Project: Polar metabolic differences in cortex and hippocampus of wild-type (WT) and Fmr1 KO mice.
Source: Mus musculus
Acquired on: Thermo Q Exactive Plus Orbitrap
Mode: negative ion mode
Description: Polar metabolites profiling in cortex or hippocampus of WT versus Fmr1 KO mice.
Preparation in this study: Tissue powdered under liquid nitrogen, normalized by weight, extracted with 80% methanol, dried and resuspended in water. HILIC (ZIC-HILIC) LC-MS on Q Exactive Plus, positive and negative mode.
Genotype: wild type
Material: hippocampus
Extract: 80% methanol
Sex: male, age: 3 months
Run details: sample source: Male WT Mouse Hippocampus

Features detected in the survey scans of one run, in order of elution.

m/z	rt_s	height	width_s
180.033	221	6.4e4	29
184.061	221	5.9e4	35
263.044	221	5.6e4	17
820.055	221	5.2e4	9
255.089	223	1.1e5	33
819.385	224	6.6e4	27
87.044	226	5.0e5	14
177.022	226	1.8e5	27
85.028	227	2.4e5	37
213.012	227	8.3e4	32
820.055	227	7.2e4	23
138.055	227	5.7e4	37
135.986	229	1.5e5	20
166.050	229	7.8e4	33
131.035	230	1.5e5	6
93.016	230	4.9e4	19
292.130	230	5.2e4	45
80.964	231	5.1e5	22
191.082	231	4.7e5	36
611.293	233	1.1e5	20
144.056	233	9.1e4	16
819.720	233	9.0e4	24
99.019	233	6.2e4	11
605.038	233	5.2e4	37
198.078	234	7.5e4	16
145.051	236	3.8e5	13
131.035	236	2.2e5	4
121.051	236	2.1e5	16
171.067	236	2.0e5	14
157.051	236	1.8e5	14
134.036	236	1.8e5	4
118.040	236	1.8e5	13
136.050	236	1.6e5	14
133.051	236	1.6e5	13
186.078	236	1.5e5	10
122.035	236	1.3e5	13
611.042	236	1.3e5	28
175.062	236	1.1e5	6
147.066	236	1.1e5	11
107.024	236	1.1e5	13
134.062	236	9.4e4	9
124.050	236	9.3e4	6
146.071	236	9.2e4	13
149.046	236	9.1e4	22
202.072	236	7.5e4	11
213.089	236	6.3e4	6
96.055	236	5.8e4	6
251.104	236	5.0e4	35
805.382	237	2.3e5	33
604.787	237	1.4e5	37
610.792	237	1.0e5	30
187.108	239	2.5e5	47
134.040	239	2.0e5	6
133.995	239	8.1e4	7
152.001	239	7.0e4	20
603.280	239	7.2e4	24
155.070	240	3.4e5	17
805.716	240	3.1e5	36
134.050	240	1.9e5	13
604.286	242	5.4e5	37
143.107	242	4.2e5	42
76.969	242	4.2e5	20
134.051	242	3.1e5	26
204.066	242	1.7e5	22
154.063	242	1.6e5	16
304.097	242	1.0e5	29
199.061	242	8.8e4	16
89.023	243	5.1e5	11
145.051	243	3.1e5	6
130.040	243	2.4e5	4
234.044	243	7.3e4	30
154.086	243	6.4e4	176
611.544	243	6.2e4	23
212.002	244	5.7e5	14
252.088	244	2.2e5	23
115.039	244	2.1e5	26
302.066	244	1.8e5	30
194.049	244	1.1e5	24
267.093	244	9.8e4	22
267.146	244	5.2e4	20
312.095	246	1.5e5	25
134.053	246	1.5e5	14
603.531	246	8.2e4	33
158.045	246	6.1e4	33
136.046	246	6.1e4	20
448.041	246	5.6e4	34
289.075	246	5.3e4	32
540.176	247	4.2e5	19
220.101	247	1.3e5	20
555.169	247	1.2e5	22
162.022	247	8.9e4	30
477.178	247	7.1e4	23
122.033	247	6.8e4	7
193.036	247	6.5e4	32
329.085	247	5.5e4	29
288.071	249	4.9e5	29
309.113	249	4.2e5	49
114.055	249	2.3e5	29
806.051	249	1.9e5	34
170.996	249	1.8e5	50
